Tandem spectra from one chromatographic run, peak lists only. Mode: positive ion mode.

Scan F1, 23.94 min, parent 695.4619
Mass | Relative intensity (%)
227.2019 | 3
693.4800 | 2
695.4615 | 100

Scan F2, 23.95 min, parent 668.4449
Mass | Relative intensity (%)
668.4466 | 100

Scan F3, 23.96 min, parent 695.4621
Mass | Relative intensity (%)
227.2000 | 2
309.2797 | 2
695.4615 | 100

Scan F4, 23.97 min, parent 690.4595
Mass | Relative intensity (%)
227.2000 | 5
309.2782 | 4
656.4479 | 4
656.9459 | 3
690.4601 | 100

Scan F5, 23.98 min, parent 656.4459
Mass | Relative intensity (%)
654.4651 | 4
656.4462 | 100

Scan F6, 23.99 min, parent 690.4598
Mass | Relative intensity (%)
227.2000 | 2
309.2790 | 2
656.4443 | 3
656.9459 | 4
690.4592 | 100

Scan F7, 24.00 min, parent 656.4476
Mass | Relative intensity (%)
654.4686 | 9
656.4464 | 100

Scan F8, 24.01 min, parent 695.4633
Mass | Relative intensity (%)
695.4629 | 100

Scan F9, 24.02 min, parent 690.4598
Mass | Relative intensity (%)
656.4464 | 4
690.4593 | 100

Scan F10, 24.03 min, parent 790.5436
Mass | Relative intensity (%)
788.5213 | 8
789.0284 | 13
790.5436 | 100

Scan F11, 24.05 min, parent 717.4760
Mass | Relative intensity (%)
715.5970 | 9
717.4764 | 100

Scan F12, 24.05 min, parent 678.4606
Mass | Relative intensity (%)
70.0649 | 13
115.0870 | 6
379.3320 | 5
678.4591 | 100

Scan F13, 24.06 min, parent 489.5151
Mass | Relative intensity (%)
110.0839 | 5
123.0915 | 6
249.2327 | 6
305.2953 | 9
319.3111 | 10
487.3617 | 31
489.5145 | 100

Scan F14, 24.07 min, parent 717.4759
Mass | Relative intensity (%)
227.2011 | 3
715.5988 | 3
717.4761 | 100

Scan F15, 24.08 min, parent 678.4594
Mass | Relative intensity (%)
70.0650 | 7
115.0863 | 5
379.3323 | 4
397.3431 | 4
678.4603 | 100

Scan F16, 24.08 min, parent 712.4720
Mass | Relative intensity (%)
227.2006 | 6
265.9626 | 4
309.2799 | 3
678.4572 | 4
678.9650 | 3
712.4723 | 100

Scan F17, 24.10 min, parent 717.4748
Mass | Relative intensity (%)
227.2010 | 3
717.4753 | 100

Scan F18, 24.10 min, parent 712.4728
Mass | Relative intensity (%)
227.1998 | 4
678.4578 | 4
678.9616 | 4
712.4724 | 100

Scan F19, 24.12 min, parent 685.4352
Mass | Relative intensity (%)
685.4351 | 100

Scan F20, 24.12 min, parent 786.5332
Mass | Relative intensity (%)
122.0962 | 38
123.0996 | 5
124.0871 | 100
125.0897 | 6
251.0462 | 5
327.0782 | 17
328.0814 | 4
383.1407 | 6
551.3264 | 7
607.3906 | 15
608.3936 | 4
663.4547 | 13
664.4558 | 6

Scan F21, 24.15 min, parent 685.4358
Mass | Relative intensity (%)
685.4361 | 100

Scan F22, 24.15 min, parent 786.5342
Mass | Relative intensity (%)
122.0967 | 44
123.0989 | 3
124.0870 | 100
125.0903 | 8
251.0466 | 5
327.0783 | 27
328.0805 | 4
383.1408 | 6
551.3265 | 8
552.3298 | 3
607.3905 | 18
608.3944 | 8
663.4538 | 11
664.4567 | 5

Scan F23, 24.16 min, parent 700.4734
Mass | Relative intensity (%)
90.9766 | 7
226.9513 | 11
362.9280 | 7
698.4523 | 6
698.9583 | 6
700.4727 | 100

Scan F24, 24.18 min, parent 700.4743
Mass | Relative intensity (%)
90.9770 | 6
226.9524 | 6
362.9270 | 5
698.4557 | 5
700.4747 | 100

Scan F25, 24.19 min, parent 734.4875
Mass | Relative intensity (%)
700.4752 | 8
700.9753 | 8
734.4872 | 100

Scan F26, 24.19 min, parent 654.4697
Mass | Relative intensity (%)
654.4682 | 100

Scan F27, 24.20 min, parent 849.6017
Mass | Relative intensity (%)
847.6107 | 3
849.6008 | 100

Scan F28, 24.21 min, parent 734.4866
Mass | Relative intensity (%)
700.4738 | 5
734.4855 | 100

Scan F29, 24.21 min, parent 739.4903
Mass | Relative intensity (%)
604.5271 | 7
739.4888 | 100

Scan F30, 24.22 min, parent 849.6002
Mass | Relative intensity (%)
265.9633 | 2
847.6122 | 1
849.6000 | 100

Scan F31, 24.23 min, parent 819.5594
Mass | Relative intensity (%)
537.3010 | 5
819.5576 | 100

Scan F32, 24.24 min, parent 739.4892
Mass | Relative intensity (%)
227.2006 | 4
265.9633 | 4
604.5274 | 4
739.4891 | 100

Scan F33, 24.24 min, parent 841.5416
Mass | Relative intensity (%)
62.9818 | 4
104.9922 | 6
559.2876 | 4
839.0734 | 7
839.5771 | 6
841.5406 | 100

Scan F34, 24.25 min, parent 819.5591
Mass | Relative intensity (%)
537.3027 | 5
819.5582 | 100

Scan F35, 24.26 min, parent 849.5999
Mass | Relative intensity (%)
847.5871 | 3
849.6008 | 100

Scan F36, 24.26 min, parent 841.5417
Mass | Relative intensity (%)
62.9815 | 4
104.9926 | 6
559.2878 | 3
777.5485 | 5
839.0767 | 5
839.5756 | 6
841.5416 | 100

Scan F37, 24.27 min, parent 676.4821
Mass | Relative intensity (%)
70.0652 | 4
676.4810 | 100

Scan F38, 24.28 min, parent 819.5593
Mass | Relative intensity (%)
537.3032 | 4
819.5588 | 100

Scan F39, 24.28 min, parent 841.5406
Mass | Relative intensity (%)
62.9815 | 3
104.9923 | 3
118.9713 | 3
559.2852 | 6
777.5464 | 16
839.0712 | 4
839.5691 | 4
841.5414 | 100

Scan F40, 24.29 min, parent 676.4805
Mass | Relative intensity (%)
676.4811 | 100

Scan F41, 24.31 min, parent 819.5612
Mass | Relative intensity (%)
537.3026 | 4
819.5588 | 100

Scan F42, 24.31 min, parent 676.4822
Mass | Relative intensity (%)
70.0650 | 4
676.4808 | 100

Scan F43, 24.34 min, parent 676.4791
Mass | Relative intensity (%)
70.0651 | 5
676.4815 | 100

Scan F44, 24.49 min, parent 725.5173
Mass | Relative intensity (%)
469.2756 | 4
725.5176 | 100

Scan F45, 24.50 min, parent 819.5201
Mass | Relative intensity (%)
751.5338 | 100
752.5361 | 47
753.5392 | 14

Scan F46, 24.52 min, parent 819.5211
Mass | Relative intensity (%)
751.5331 | 100
752.5357 | 50
753.5369 | 11

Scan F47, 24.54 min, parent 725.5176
Mass | Relative intensity (%)
469.2764 | 3
725.5179 | 100

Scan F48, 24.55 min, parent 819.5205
Mass | Relative intensity (%)
751.5334 | 100
752.5380 | 47
753.5401 | 10

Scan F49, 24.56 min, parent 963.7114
Mass | Relative intensity (%)
963.7097 | 100

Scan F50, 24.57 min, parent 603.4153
Mass | Relative intensity (%)
603.4155 | 100

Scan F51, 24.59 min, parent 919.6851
Mass | Relative intensity (%)
919.6841 | 100

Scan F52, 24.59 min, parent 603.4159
Mass | Relative intensity (%)
603.4150 | 100

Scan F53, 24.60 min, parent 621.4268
Mass | Relative intensity (%)
619.4384 | 5
621.4254 | 100

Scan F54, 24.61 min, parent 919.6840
Mass | Relative intensity (%)
917.6634 | 2
919.6844 | 100

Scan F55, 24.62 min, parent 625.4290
Mass | Relative intensity (%)
560.5020 | 3
622.9332 | 2
625.4283 | 100

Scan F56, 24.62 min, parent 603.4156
Mass | Relative intensity (%)
603.4151 | 100

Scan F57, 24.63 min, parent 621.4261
Mass | Relative intensity (%)
619.4389 | 5
621.4257 | 100

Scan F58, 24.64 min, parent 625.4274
Mass | Relative intensity (%)
560.5001 | 2
622.9308 | 1
625.4291 | 100

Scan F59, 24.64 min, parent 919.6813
Mass | Relative intensity (%)
917.6646 | 6
919.6844 | 100

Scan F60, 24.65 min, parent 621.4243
Mass | Relative intensity (%)
619.4388 | 7
621.4250 | 100

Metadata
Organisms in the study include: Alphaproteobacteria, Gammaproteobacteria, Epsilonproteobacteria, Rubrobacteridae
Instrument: maXis
Preparation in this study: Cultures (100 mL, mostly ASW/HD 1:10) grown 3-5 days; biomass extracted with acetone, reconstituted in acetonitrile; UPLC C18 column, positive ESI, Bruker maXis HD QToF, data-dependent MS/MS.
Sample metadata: method: C18 reversed phase, positive ESI, maXis QToF; material: bacterial cells; extract: acetone extract of biomass
Dataset: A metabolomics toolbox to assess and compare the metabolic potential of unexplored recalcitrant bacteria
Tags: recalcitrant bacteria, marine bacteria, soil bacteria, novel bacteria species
